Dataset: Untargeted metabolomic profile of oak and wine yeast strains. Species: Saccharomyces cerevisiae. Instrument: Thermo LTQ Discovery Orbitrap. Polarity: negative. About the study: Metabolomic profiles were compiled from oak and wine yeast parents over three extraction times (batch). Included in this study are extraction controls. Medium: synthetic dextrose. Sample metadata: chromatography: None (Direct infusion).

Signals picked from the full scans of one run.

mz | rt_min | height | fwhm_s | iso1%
112.013 | 0.10 | 4.6e4 | 7 | -
187.025 | 0.10 | 4.1e4 | 2 | -
405.048 | 0.10 | 2.9e4 | 2 | -
79.958 | 0.11 | 1.7e6 | 2 | -
293.180 | 0.11 | 7.1e5 | 7 | 13
338.989 | 0.11 | 3.8e5 | 8 | -
174.938 | 0.11 | 8.9e4 | 8 | -
229.012 | 0.11 | 8.1e4 | 9 | -
571.290 | 0.11 | 7.2e4 | 9 | -
195.897 | 0.11 | 6.9e4 | 5 | -
208.974 | 0.11 | 6.6e4 | 9 | -
238.985 | 0.11 | 6.4e4 | 8 | -
677.499 | 0.11 | 5.5e4 | 11 | -
313.045 | 0.11 | 5.2e4 | 8 | -
323.029 | 0.11 | 4.6e4 | 6 | -
216.910 | 0.12 | 2.2e6 | 6 | -
307.195 | 0.12 | 9.2e5 | 9 | 14
265.149 | 0.12 | 4.8e5 | 7 | -
271.228 | 0.12 | 2.8e5 | 7 | -
269.249 | 0.12 | 2.6e5 | 7 | -
311.169 | 0.12 | 2.1e5 | 8 | -
339.201 | 0.12 | 1.5e5 | 8 | -
241.218 | 0.12 | 1.2e5 | 7 | -
314.878 | 0.12 | 1.2e5 | 3 | -
309.175 | 0.12 | 8.2e4 | 6 | -
381.232 | 0.12 | 8.0e4 | 7 | -
266.959 | 0.12 | 7.7e4 | 6 | -
426.026 | 0.12 | 6.6e4 | 4 | -
301.218 | 0.12 | 5.9e4 | 9 | -
289.034 | 0.12 | 5.0e4 | 8 | -
196.932 | 0.12 | 5.0e4 | 3 | -
297.154 | 0.12 | 4.4e4 | 7 | -
218.914 | 0.12 | 4.4e4 | 4 | -
321.212 | 0.12 | 4.2e4 | 9 | -
439.078 | 0.12 | 4.2e4 | 2 | -
148.992 | 0.12 | 4.0e4 | 8 | -
353.201 | 0.12 | 3.9e4 | 8 | -
225.187 | 0.12 | 2.8e4 | 5 | -
96.961 | 0.13 | 1.5e7 | 2 | -
255.233 | 0.13 | 4.6e6 | 7 | 17
283.265 | 0.13 | 3.8e6 | 8 | 17
194.928 | 0.13 | 3.6e6 | 4 | -
227.202 | 0.13 | 1.9e6 | 7 | 12
281.249 | 0.13 | 1.5e6 | 7 | 17
253.218 | 0.13 | 9.8e5 | 7 | 16
352.834 | 0.13 | 2.8e5 | 5 | -
336.860 | 0.13 | 2.0e5 | 5 | -
218.906 | 0.13 | 1.8e5 | 6 | -
223.029 | 0.13 | 1.2e5 | 8 | -
330.851 | 0.13 | 9.9e4 | 5 | -
354.830 | 0.13 | 5.4e4 | 4 | -
134.048 | 0.13 | 4.5e4 | 11 | -
458.939 | 0.13 | 4.3e4 | 4 | -
205.036 | 0.13 | 3.7e4 | 6 | -
279.233 | 0.13 | 3.7e4 | 5 | -
151.007 | 0.13 | 3.3e4 | 3 | -
210.089 | 0.13 | 3.3e4 | 4 | -
217.910 | 0.13 | 3.2e4 | 5 | -
160.008 | 0.13 | 2.6e4 | 5 | -
98.956 | 0.14 | 6.3e5 | 6 | -
113.025 | 0.14 | 3.4e5 | 14 | -
199.171 | 0.14 | 3.1e5 | 7 | -
299.260 | 0.14 | 3.1e5 | 8 | -
325.185 | 0.14 | 2.5e5 | 7 | -
196.924 | 0.14 | 2.5e5 | 4 | -
368.808 | 0.14 | 1.2e5 | 5 | -
297.244 | 0.14 | 1.2e5 | 8 | -
97.960 | 0.14 | 1.0e5 | 6 | -
195.927 | 0.14 | 5.5e4 | 3 | -
138.981 | 0.14 | 4.8e4 | 9 | -
606.075 | 0.14 | 4.5e4 | 6 | -
267.234 | 0.14 | 4.0e4 | 8 | -
254.079 | 0.14 | 3.5e4 | 4 | -
101.025 | 0.14 | 3.7e5 | 11 | -
171.140 | 0.14 | 3.0e5 | 7 | 12
299.202 | 0.14 | 1.4e5 | 7 | 28
91.041 | 0.14 | 1.4e5 | 9 | -
143.108 | 0.14 | 1.4e5 | 10 | -
59.014 | 0.14 | 1.4e5 | 9 | -
143.047 | 0.14 | 1.4e5 | 9 | -
119.036 | 0.14 | 1.4e5 | 13 | -
130.088 | 0.14 | 1.2e5 | 7 | -
98.965 | 0.14 | 9.5e4 | 6 | -
184.986 | 0.14 | 8.6e4 | 7 | -
117.037 | 0.14 | 7.7e4 | 5 | -
282.954 | 0.14 | 7.6e4 | 3 | -
171.007 | 0.14 | 7.3e4 | 6 | -
383.115 | 0.14 | 6.0e4 | 11 | -
263.476 | 0.14 | 5.4e4 | 8 | -
272.232 | 0.14 | 5.3e4 | 5 | -
275.018 | 0.14 | 4.6e4 | 5 | -
297.048 | 0.14 | 3.9e4 | 4 | -
164.072 | 0.14 | 3.7e4 | 4 | -
312.173 | 0.14 | 3.6e4 | 5 | -
313.181 | 0.14 | 3.3e4 | 4 | -
78.959 | 0.15 | 4.0e5 | 9 | -
89.025 | 0.15 | 3.3e5 | 14 | -
71.014 | 0.15 | 2.5e5 | 9 | -
132.997 | 0.15 | 1.2e5 | 6 | -
125.025 | 0.15 | 1.2e5 | 10 | -
87.009 | 0.15 | 1.2e5 | 9 | -
390.790 | 0.15 | 7.7e4 | 7 | -
269.213 | 0.15 | 7.5e4 | 6 | -
472.782 | 0.15 | 7.1e4 | 4 | -
156.927 | 0.15 | 7.1e4 | 6 | -
114.057 | 0.15 | 7.0e4 | 4 | -
234.884 | 0.15 | 6.4e4 | 6 | -
392.089 | 0.15 | 6.3e4 | 7 | -
254.959 | 0.15 | 5.1e4 | 9 | -
565.049 | 0.15 | 4.0e4 | 6 | -
96.961 | 0.16 | 1.4e7 | 7 | -
232.884 | 0.16 | 1.7e6 | 6 | -
194.937 | 0.16 | 6.9e5 | 7 | -
85.030 | 0.16 | 1.4e5 | 10 | -
161.046 | 0.16 | 1.4e5 | 12 | -
88.041 | 0.16 | 1.1e5 | 8 | -
116.072 | 0.16 | 9.9e4 | 5 | -
173.010 | 0.16 | 7.2e4 | 3 | -
190.964 | 0.16 | 6.5e4 | 9 | -
300.263 | 0.16 | 6.4e4 | 8 | -
374.817 | 0.16 | 6.0e4 | 8 | -
81.954 | 0.16 | 5.8e4 | 6 | -
241.013 | 0.16 | 5.7e4 | 7 | -
326.189 | 0.16 | 5.2e4 | 8 | -
187.026 | 0.16 | 5.2e4 | 3 | -
270.253 | 0.16 | 4.6e4 | 5 | -
488.756 | 0.16 | 3.9e4 | 5 | -
310.012 | 0.16 | 3.8e4 | 4 | -
121.030 | 0.16 | 3.8e4 | 4 | -
129.093 | 0.16 | 3.2e4 | 9 | -
74.025 | 0.16 | 3.2e4 | 6 | -
680.525 | 0.16 | 2.7e4 | 3 | -
404.045 | 0.17 | 2.0e5 | 8 | -
234.879 | 0.17 | 1.2e5 | 5 | -
191.020 | 0.17 | 8.8e4 | 8 | -
118.981 | 0.17 | 7.9e4 | 9 | -
95.014 | 0.17 | 5.6e4 | 11 | -
200.174 | 0.17 | 3.4e4 | 5 | -
145.032 | 0.17 | 2.7e4 | 8 | -
316.526 | 0.17 | 2.4e4 | 3 | -
111.009 | 0.18 | 9.0e5 | 8 | -
128.036 | 0.18 | 3.4e5 | 11 | -
393.085 | 0.18 | 2.3e5 | 4 | -
378.073 | 0.18 | 1.5e5 | 7 | -
254.866 | 0.18 | 1.4e5 | 9 | -
285.010 | 0.18 | 1.3e5 | 8 | -
154.999 | 0.18 | 7.8e4 | 4 | -
224.948 | 0.18 | 7.2e4 | 6 | -
157.032 | 0.18 | 3.1e4 | 6 | -
277.024 | 0.19 | 5.8e5 | 4 | -
272.057 | 0.19 | 2.3e5 | 4 | -
108.997 | 0.19 | 1.1e5 | 6 | -
314.980 | 0.19 | 9.2e4 | 8 | -
434.930 | 0.19 | 8.2e4 | 10 | -
129.020 | 0.19 | 7.1e4 | 9 | -
335.080 | 0.19 | 7.1e4 | 4 | -
495.044 | 0.19 | 6.4e4 | 8 | -
265.012 | 0.19 | 6.0e4 | 11 | -
115.004 | 0.19 | 3.3e4 | 3 | -
160.062 | 0.19 | 2.3e4 | 4 | -
277.034 | 0.19 | 2.0e5 | 6 | -
232.893 | 0.19 | 1.8e5 | 8 | -
270.840 | 0.19 | 8.6e4 | 8 | -
450.904 | 0.19 | 8.1e4 | 7 | -
206.938 | 0.19 | 8.0e4 | 7 | -
376.945 | 0.19 | 8.0e4 | 9 | -
319.926 | 0.19 | 5.0e4 | 7 | -
281.970 | 0.19 | 4.7e4 | 7 | -
287.978 | 0.19 | 3.7e4 | 6 | -
321.064 | 0.20 | 1.3e5 | 4 | -
187.043 | 0.20 | 5.7e4 | 4 | -
321.101 | 0.20 | 4.3e4 | 4 | -
146.046 | 0.21 | 1.8e6 | 7 | 5
102.057 | 0.21 | 4.5e5 | 11 | -
132.031 | 0.21 | 3.6e5 | 5 | -
127.052 | 0.21 | 1.0e5 | 13 | -
326.110 | 0.21 | 8.3e4 | 5 | -
303.952 | 0.21 | 7.9e4 | 6 | -
354.153 | 0.21 | 7.2e4 | 5 | -
280.986 | 0.21 | 5.5e4 | 8 | -
292.822 | 0.21 | 4.5e4 | 4 | -
232.903 | 0.21 | 4.2e4 | 7 | -
137.028 | 0.22 | 7.7e5 | 3 | -
131.083 | 0.22 | 3.9e5 | 16 | -
174.089 | 0.22 | 3.2e5 | 12 | -
366.110 | 0.22 | 2.9e5 | 4 | -
307.086 | 0.22 | 7.7e4 | 4 | -
115.041 | 0.22 | 7.4e4 | 11 | -
194.947 | 0.22 | 5.0e4 | 12 | -
265.021 | 0.22 | 3.2e4 | 3 | -
325.934 | 0.22 | 3.1e4 | 4 | -
277.074 | 0.22 | 3.0e4 | 2 | -
367.106 | 0.23 | 1.3e6 | 4 | 11
184.002 | 0.23 | 2.4e5 | 8 | -
247.064 | 0.23 | 1.3e5 | 3 | -
154.063 | 0.23 | 1.2e5 | 5 | -
118.052 | 0.23 | 8.9e4 | 11 | -
344.033 | 0.23 | 8.2e4 | 9 | -
153.018 | 0.23 | 5.3e4 | 9 | -
196.071 | 0.23 | 4.9e4 | 6 | -
